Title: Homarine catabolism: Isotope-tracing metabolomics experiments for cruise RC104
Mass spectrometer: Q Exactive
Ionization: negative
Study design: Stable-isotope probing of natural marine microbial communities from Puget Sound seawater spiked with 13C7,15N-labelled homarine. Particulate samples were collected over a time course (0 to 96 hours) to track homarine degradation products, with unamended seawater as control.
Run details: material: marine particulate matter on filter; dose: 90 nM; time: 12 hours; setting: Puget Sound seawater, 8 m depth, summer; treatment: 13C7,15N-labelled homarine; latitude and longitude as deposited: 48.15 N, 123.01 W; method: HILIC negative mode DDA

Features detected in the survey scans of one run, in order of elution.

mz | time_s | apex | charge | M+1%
304.8863 | 1180 | 1.2e4 | - | -
109.0031 | 1180 | 1.2e4 | - | -
141.0003 | 1182 | 6.9e4 | - | -
203.9283 | 1182 | 1.4e4 | - | -
221.1540 | 1182 | 1.3e4 | - | -
149.0540 | 1182 | 1.2e4 | - | -
150.9584 | 1183 | 5.3e4 | - | -
275.4092 | 1184 | 1.3e4 | - | -
135.0382 | 1184 | 1.2e4 | - | -
264.4120 | 1185 | 1.6e4 | - | -
212.0256 | 1185 | 1.5e4 | - | -
121.0282 | 1187 | 2.5e4 | - | -
96.0078 | 1188 | 4.1e4 | - | -
97.0030 | 1188 | 1.5e4 | - | -
306.8996 | 1188 | 1.4e4 | - | -
185.0460 | 1188 | 1.1e4 | - | -
251.4224 | 1189 | 2.0e4 | - | -
137.0709 | 1189 | 1.1e4 | - | -
262.9013 | 1191 | 1.7e4 | - | -
123.7027 | 1191 | 1.2e4 | - | -
235.1209 | 1191 | 1.1e4 | - | -
173.0460 | 1192 | 4.7e4 | - | -
174.0776 | 1192 | 2.3e4 | - | -
158.0349 | 1192 | 1.8e4 | - | -
93.0445 | 1192 | 1.4e4 | - | -
203.0569 | 1192 | 1.3e4 | - | -
211.0665 | 1192 | 1.2e4 | - | -
262.9117 | 1193 | 2.5e4 | - | -
92.9743 | 1193 | 1.2e4 | - | -
242.4232 | 1194 | 1.6e4 | - | -
61.1154 | 1195 | 3.6e4 | - | -
255.9229 | 1195 | 1.7e4 | - | -
326.8747 | 1195 | 1.3e4 | - | -
237.1239 | 1195 | 1.1e4 | - | -
61.0361 | 1197 | 2.8e4 | - | -
61.0094 | 1197 | 1.2e4 | - | -
208.9492 | 1198 | 4.0e4 | - | -
274.9090 | 1198 | 1.7e4 | - | -
135.0382 | 1198 | 1.2e4 | - | -
166.9514 | 1200 | 1.7e4 | - | -
290.9220 | 1200 | 1.5e4 | - | -
61.0168 | 1201 | 6.7e4 | - | -
228.9332 | 1201 | 2.0e4 | - | -
274.9217 | 1201 | 1.9e4 | - | -
200.9530 | 1201 | 1.6e4 | - | -
66.0085 | 1202 | 8.0e4 | - | -
76.9867 | 1202 | 3.8e4 | - | -
94.0034 | 1202 | 3.7e4 | - | -
193.0724 | 1202 | 3.0e4 | - | -
79.0289 | 1202 | 2.1e4 | - | -
136.9782 | 1202 | 1.9e4 | - | -
168.0405 | 1202 | 1.7e4 | - | -
123.0300 | 1202 | 1.3e4 | - | -
143.0352 | 1202 | 1.2e4 | - | -
168.0769 | 1202 | 1.2e4 | - | -
61.0167 | 1204 | 8.2e4 | - | -
61.0009 | 1204 | 6.5e4 | - | -
180.0770 | 1204 | 1.6e4 | - | -
61.0204 | 1204 | 1.6e4 | - | -
83.0319 | 1204 | 1.4e4 | - | -
112.9980 | 1204 | 1.3e4 | - | -
220.9159 | 1204 | 1.3e4 | - | -
176.0820 | 1204 | 1.3e4 | - | -
254.9228 | 1204 | 1.1e4 | - | -
212.0547 | 1205 | 7.4e4 | - | -
96.0441 | 1205 | 1.6e4 | - | -
61.1150 | 1206 | 7.5e4 | - | -
211.2788 | 1206 | 3.9e4 | - | -
135.0301 | 1206 | 3.6e4 | - | -
201.0774 | 1206 | 3.5e4 | - | -
116.9583 | 1206 | 2.3e4 | - | -
153.0295 | 1206 | 1.8e4 | - | -
177.0409 | 1206 | 1.7e4 | - | -
164.0649 | 1206 | 1.7e4 | - | -
176.0570 | 1206 | 1.5e4 | - | -
148.0618 | 1206 | 1.2e4 | - | -
190.0613 | 1206 | 1.2e4 | - | -
212.8744 | 1207 | 3.9e4 | - | -
84.0442 | 1209 | 1.4e4 | - | -
72.0078 | 1209 | 1.3e4 | - | -
93.0000 | 1209 | 1.3e4 | - | -
262.4135 | 1210 | 1.8e4 | - | -
131.0351 | 1211 | 8.7e4 | - | -
220.9440 | 1213 | 1.6e4 | - | -
172.0507 | 1213 | 1.3e4 | - | -
250.9626 | 1213 | 1.2e4 | - | -
208.9492 | 1214 | 4.0e4 | - | -
271.9003 | 1214 | 1.8e4 | - | -
316.9011 | 1214 | 1.5e4 | - | -
61.0168 | 1215 | 8.4e4 | - | -
193.9724 | 1215 | 2.4e4 | - | -
157.0108 | 1215 | 1.8e4 | - | -
203.9283 | 1215 | 1.4e4 | - | -
256.9217 | 1215 | 1.1e4 | - | -
266.9404 | 1216 | 1.4e4 | - | -
137.0709 | 1216 | 1.2e4 | - | -
156.0405 | 1216 | 1.2e4 | - | -
61.1150 | 1218 | 7.6e4 | - | -
212.0172 | 1218 | 3.5e4 | - | -
204.0883 | 1218 | 1.8e4 | - | -
199.0620 | 1218 | 1.6e4 | - | -
356.8938 | 1218 | 1.6e4 | - | -
61.0171 | 1219 | 7.8e4 | - | -
322.9182 | 1219 | 1.4e4 | - | -
121.0282 | 1220 | 2.7e4 | - | -
219.0883 | 1220 | 1.3e4 | - | -
300.9237 | 1222 | 2.3e4 | - | -
194.9692 | 1222 | 1.7e4 | - | -
206.1623 | 1222 | 1.7e4 | - | -
96.0190 | 1222 | 1.3e4 | - | -
191.0567 | 1223 | 2.6e4 | - | -
129.0294 | 1223 | 1.9e4 | - | -
76.9967 | 1223 | 1.6e4 | - | -
93.0333 | 1224 | 8.7e4 | - | -
207.9524 | 1224 | 3.9e4 | - | -
135.0301 | 1224 | 3.0e4 | - | -
106.0477 | 1224 | 1.2e4 | - | -
150.9584 | 1226 | 5.1e4 | - | -
220.9440 | 1226 | 1.6e4 | - | -
212.0261 | 1226 | 1.4e4 | - | -
93.0275 | 1227 | 1.1e4 | - | -
61.0360 | 1228 | 4.0e4 | - | -
157.0105 | 1228 | 1.5e4 | - | -
105.9347 | 1228 | 1.4e4 | - | -
98.0346 | 1229 | 4.2e4 | - | -
69.0081 | 1229 | 3.9e4 | - | -
235.1209 | 1229 | 1.4e4 | - | -
233.9338 | 1229 | 1.1e4 | - | -
94.0033 | 1231 | 4.8e4 | - | -
76.9867 | 1231 | 4.3e4 | - | -
151.0614 | 1231 | 3.9e4 | - | -
178.0613 | 1231 | 3.8e4 | - | -
107.0367 | 1231 | 3.3e4 | - | -
177.0409 | 1231 | 2.4e4 | - | -
180.0770 | 1231 | 2.3e4 | - | -
182.0562 | 1231 | 2.0e4 | - | -
72.9918 | 1231 | 1.9e4 | - | -
137.0538 | 1231 | 1.8e4 | - | -
164.0567 | 1231 | 1.7e4 | - | -
117.0446 | 1231 | 1.7e4 | - | -
135.0382 | 1231 | 1.5e4 | - | -
245.9134 | 1231 | 1.4e4 | - | -
293.1758 | 1231 | 1.3e4 | - | -
123.7010 | 1231 | 1.3e4 | - | -
166.9512 | 1231 | 1.2e4 | - | -
143.0451 | 1231 | 1.2e4 | - | -
186.0776 | 1232 | 5.8e4 | - | -
135.0552 | 1232 | 3.9e4 | - | -
172.0619 | 1232 | 3.4e4 | - | -
262.9117 | 1232 | 2.0e4 | - | -
162.0299 | 1232 | 1.8e4 | - | -
203.0569 | 1232 | 1.8e4 | - | -
230.1042 | 1232 | 1.5e4 | - | -
324.8826 | 1232 | 1.5e4 | - | -
122.0711 | 1232 | 1.5e4 | - | -
172.0507 | 1232 | 1.4e4 | - | -
207.0883 | 1232 | 1.3e4 | - | -
123.0381 | 1232 | 1.3e4 | - | -
126.0185 | 1232 | 1.3e4 | - | -
195.9468 | 1232 | 1.2e4 | - | -
271.9004 | 1232 | 1.2e4 | - | -
61.1150 | 1233 | 7.9e4 | - | -
90.0084 | 1233 | 5.8e4 | - | -
272.9240 | 1233 | 4.5e4 | - | -
200.0934 | 1233 | 2.2e4 | - | -
156.9384 | 1233 | 1.9e4 | - | -
225.0888 | 1233 | 1.9e4 | - | -
61.0044 | 1233 | 1.3e4 | - | -
196.0622 | 1233 | 1.2e4 | - | -
272.8993 | 1233 | 1.2e4 | - | -
185.0825 | 1234 | 1.8e4 | - | -
254.9125 | 1234 | 1.6e4 | - | -
137.0709 | 1234 | 1.6e4 | - | -
187.9299 | 1234 | 1.6e4 | - | -
96.0441 | 1234 | 1.5e4 | - | -
61.0167 | 1236 | 6.5e4 | - | -
121.0282 | 1236 | 3.3e4 | - | -
264.9104 | 1237 | 2.2e4 | - | -
274.9088 | 1237 | 1.7e4 | - | -
254.9228 | 1237 | 1.2e4 | - | -
157.0107 | 1238 | 2.0e4 | - | -
208.9492 | 1239 | 3.9e4 | - | -
134.9597 | 1239 | 3.0e4 | - | -
61.0256 | 1239 | 1.8e4 | - | -
254.4244 | 1239 | 1.4e4 | - | -
72.0078 | 1239 | 1.2e4 | - | -
326.8748 | 1239 | 1.2e4 | - | -
280.9053 | 1241 | 1.9e4 | - | -
245.9135 | 1241 | 1.8e4 | - | -
184.0066 | 1241 | 1.6e4 | - | -
316.9011 | 1241 | 1.4e4 | - | -
61.0044 | 1241 | 1.3e4 | - | -
61.0364 | 1242 | 2.4e4 | - | -
203.9282 | 1242 | 1.9e4 | - | -
117.0908 | 1243 | 1.3e4 | - | -
305.8961 | 1243 | 1.3e4 | - | -
61.1150 | 1245 | 7.4e4 | - | -
211.2786 | 1245 | 4.1e4 | - | -
212.1326 | 1245 | 3.2e4 | - | -
211.7865 | 1245 | 1.2e4 | - | -
169.0511 | 1246 | 2.2e4 | - | -
265.9095 | 1246 | 1.5e4 | - | -
122.0235 | 1246 | 1.3e4 | - | -
347.8812 | 1246 | 1.2e4 | - | -
172.9694 | 1246 | 1.1e4 | - | -
257.9471 | 1248 | 2.4e4 | - | -
115.0136 | 1249 | 2.4e4 | - | -
97.0030 | 1249 | 2.2e4 | - | -
156.0405 | 1249 | 1.9e4 | - | -
135.0381 | 1249 | 1.8e4 | - | -
153.0660 | 1249 | 1.6e4 | - | -
88.0027 | 1249 | 1.6e4 | - | -
96.0441 | 1249 | 1.5e4 | - | -
232.0834 | 1249 | 1.3e4 | - | -
220.0835 | 1249 | 1.2e4 | - | -
262.4134 | 1250 | 1.8e4 | - | -
92.9661 | 1250 | 1.7e4 | - | -
274.9216 | 1250 | 1.7e4 | - | -
141.0658 | 1251 | 2.0e4 | - | -
72.0078 | 1251 | 1.8e4 | - | -
84.0442 | 1251 | 1.8e4 | - | -
139.0613 | 1251 | 1.7e4 | - | -
199.9377 | 1251 | 1.3e4 | - | -
212.3618 | 1251 | 1.3e4 | - | -
157.0107 | 1251 | 1.3e4 | - | -
196.0622 | 1251 | 1.2e4 | - | -
108.0441 | 1252 | 1.7e4 | - | -
155.0353 | 1252 | 1.4e4 | - | -
255.0998 | 1252 | 1.3e4 | - | -
92.9743 | 1252 | 1.3e4 | - | -
93.0274 | 1252 | 1.1e4 | - | -
61.0171 | 1254 | 4.9e4 | - | -
232.9237 | 1254 | 1.8e4 | - | -
212.2385 | 1254 | 1.5e4 | - | -
290.9221 | 1254 | 1.3e4 | - | -
255.9227 | 1255 | 1.7e4 | - | -
271.9003 | 1255 | 1.7e4 | - | -
96.0190 | 1255 | 1.6e4 | - | -
136.9389 | 1255 | 1.4e4 | - | -
212.0546 | 1257 | 6.7e4 | - | -
230.9668 | 1257 | 2.9e4 | - | -
76.9967 | 1257 | 1.4e4 | - | -
235.1209 | 1257 | 1.4e4 | - | -
61.0016 | 1258 | 1.9e4 | - | -
230.1043 | 1258 | 1.8e4 | - | -
139.0501 | 1259 | 5.1e4 | - | -
318.8861 | 1259 | 1.9e4 | - | -
217.0724 | 1259 | 1.7e4 | - | -
204.0883 | 1259 | 1.6e4 | - | -
219.0882 | 1259 | 1.6e4 | - | -
207.0883 | 1259 | 1.5e4 | - | -
119.0476 | 1259 | 1.4e4 | - | -
206.1623 | 1259 | 1.2e4 | - | -
192.0771 | 1259 | 1.2e4 | - | -
220.9159 | 1260 | 2.1e4 | - | -
274.9090 | 1260 | 1.5e4 | - | -
251.9204 | 1260 | 1.2e4 | - | -
139.0138 | 1260 | 1.1e4 | - | -
61.0259 | 1262 | 2.1e4 | - | -
98.9477 | 1262 | 1.8e4 | - | -
121.0588 | 1262 | 1.4e4 | - | -
135.0348 | 1262 | 1.4e4 | - | -
242.4231 | 1262 | 1.3e4 | - | -
296.8974 | 1262 | 1.3e4 | - | -
181.0722 | 1262 | 1.3e4 | - | -
290.9552 | 1262 | 1.2e4 | - | -
168.0768 | 1262 | 1.2e4 | - | -
199.0620 | 1263 | 1.8e4 | - | -
298.9031 | 1263 | 1.4e4 | - | -
211.2782 | 1264 | 4.1e4 | - | -
138.9132 | 1264 | 2.0e4 | - | -
264.4120 | 1264 | 2.0e4 | - | -
319.8857 | 1264 | 1.7e4 | - | -
284.2674 | 1264 | 1.6e4 | - | -
314.8807 | 1264 | 1.5e4 | - | -
212.9273 | 1264 | 1.2e4 | - | -
118.0078 | 1265 | 3.1e4 | - | -
221.9430 | 1265 | 1.2e4 | - | -
121.0282 | 1267 | 3.4e4 | - | -
202.9396 | 1267 | 1.3e4 | - | -
249.9659 | 1267 | 1.1e4 | - | -
176.0569 | 1268 | 1.6e4 | - | -
137.0709 | 1268 | 1.2e4 | - | -
131.0432 | 1268 | 1.1e4 | - | -
262.9119 | 1270 | 1.4e4 | - | -
264.9106 | 1270 | 1.4e4 | - | -
112.0503 | 1270 | 1.3e4 | - | -
256.8903 | 1270 | 1.2e4 | - | -
199.9563 | 1270 | 1.2e4 | - | -
61.0025 | 1271 | 1.7e4 | - | -
168.9601 | 1271 | 1.4e4 | - | -
61.0170 | 1272 | 5.8e4 | - | -
76.9867 | 1272 | 4.3e4 | - | -
208.9491 | 1272 | 4.0e4 | - | -
76.0027 | 1272 | 3.8e4 | - | -
79.0288 | 1272 | 2.4e4 | - | -
94.0397 | 1272 | 2.3e4 | - | -
85.0030 | 1272 | 2.0e4 | - | -
273.9251 | 1272 | 1.8e4 | - | -
203.9283 | 1272 | 1.7e4 | - | -
147.0553 | 1272 | 1.4e4 | - | -
275.9075 | 1274 | 1.2e4 | - | -
211.2790 | 1275 | 3.9e4 | - | -
61.0044 | 1275 | 1.8e4 | - | -
61.0167 | 1276 | 8.1e4 | - | -
179.9413 | 1276 | 1.2e4 | - | -
83.9928 | 1276 | 1.1e4 | - | -
102.9874 | 1277 | 1.8e4 | - | -
199.1695 | 1277 | 1.8e4 | - | -
300.9236 | 1279 | 1.7e4 | - | -
155.0452 | 1279 | 1.6e4 | - | -
340.9160 | 1279 | 1.4e4 | - | -
356.8938 | 1279 | 1.3e4 | - | -
263.9115 | 1280 | 2.8e4 | - | -
199.9375 | 1280 | 2.0e4 | - | -
296.8974 | 1280 | 2.0e4 | - | -
212.1326 | 1281 | 2.9e4 | - | -
274.9091 | 1281 | 1.5e4 | - | -
276.9419 | 1281 | 1.4e4 | - | -
61.1149 | 1283 | 7.7e4 | - | -
215.9930 | 1284 | 1.8e4 | - | -
212.9274 | 1285 | 1.3e4 | - | -
212.8740 | 1287 | 6.2e4 | - | -
211.2788 | 1287 | 5.9e4 | - | -
137.0538 | 1287 | 2.8e4 | - | -
217.0723 | 1287 | 2.7e4 | - | -
163.0504 | 1287 | 1.5e4 | - | -
157.0108 | 1287 | 1.5e4 | - | -
314.8810 | 1287 | 1.3e4 | - | -
148.1121 | 1288 | 4.8e4 | - | -
212.0168 | 1288 | 4.6e4 | - | -
283.6359 | 1288 | 4.2e4 | - | -
262.9013 | 1288 | 3.3e4 | - | -
212.1230 | 1288 | 2.2e4 | - | -
265.9094 | 1288 | 1.8e4 | - | -
253.9023 | 1288 | 1.8e4 | - | -
168.9601 | 1288 | 1.4e4 | - | -
123.6760 | 1288 | 1.1e4 | - | -
121.0282 | 1289 | 3.2e4 | - | -
80.0104 | 1289 | 2.7e4 | - | -
227.0573 | 1289 | 1.5e4 | - | -
61.0263 | 1289 | 1.5e4 | - | -
218.0679 | 1290 | 2.4e4 | - | -
72.9918 | 1290 | 2.2e4 | - | -
102.0183 | 1290 | 1.9e4 | - | -
166.9514 | 1290 | 1.6e4 | - | -
61.0096 | 1290 | 1.5e4 | - | -
181.0722 | 1290 | 1.5e4 | - | -
212.1309 | 1292 | 4.5e4 | - | -
208.9492 | 1292 | 4.4e4 | - | -
61.9980 | 1292 | 3.7e4 | - | -
126.0184 | 1292 | 2.8e4 | - | -
115.0289 | 1292 | 2.4e4 | - | -
232.0834 | 1292 | 2.2e4 | - | -
153.0658 | 1292 | 2.0e4 | - | -
194.0562 | 1292 | 1.9e4 | - | -
194.9692 | 1292 | 1.8e4 | - | -
185.0460 | 1292 | 1.7e4 | - | -
215.0930 | 1292 | 1.7e4 | - | -
112.0503 | 1292 | 1.6e4 | - | -
135.0381 | 1292 | 1.5e4 | - | -
136.9783 | 1292 | 1.3e4 | - | -
141.0003 | 1293 | 8.2e4 | - | -
61.0024 | 1293 | 2.8e4 | - | -
112.0027 | 1293 | 2.0e4 | - | -
212.0255 | 1293 | 1.8e4 | - | -
171.1381 | 1293 | 1.7e4 | - | -
316.9011 | 1293 | 1.6e4 | - | -
241.0839 | 1293 | 1.3e4 | - | -
220.0835 | 1293 | 1.2e4 | - | -
61.0201 | 1294 | 1.9e4 | - | -
199.0730 | 1294 | 1.7e4 | - | -
113.0231 | 1294 | 1.3e4 | - | -
61.0170 | 1296 | 6.8e4 | - | -
211.9118 | 1296 | 4.4e4 | - | -
271.9003 | 1296 | 2.3e4 | - | -
157.0102 | 1296 | 1.6e4 | - | -
84.0441 | 1296 | 1.5e4 | - | -
212.0188 | 1297 | 3.9e4 | - | -
141.9653 | 1297 | 2.4e4 | - | -
211.0618 | 1297 | 1.3e4 | - | -
211.2792 | 1298 | 4.9e4 | - | -
119.0351 | 1298 | 2.0e4 | - | -
220.9440 | 1298 | 1.4e4 | - | -
76.9967 | 1298 | 1.3e4 | - | -
221.1540 | 1298 | 1.2e4 | - | -
258.9439 | 1300 | 2.5e4 | - | -
220.9159 | 1300 | 1.7e4 | - | -
134.9849 | 1300 | 1.6e4 | - | -
264.9105 | 1300 | 1.6e4 | - | -
124.0392 | 1300 | 1.4e4 | - | -
146.0964 | 1301 | 2.1e4 | - | -
280.9053 | 1301 | 1.7e4 | - | -
217.0724 | 1302 | 2.0e4 | - | -
98.9477 | 1302 | 1.3e4 | - | -
296.8979 | 1302 | 1.2e4 | - | -
156.9074 | 1303 | 2.2e4 | - | -
194.9693 | 1303 | 1.4e4 | - | -
166.9514 | 1303 | 1.3e4 | - | -
158.9553 | 1304 | 2.2e4 | - | -
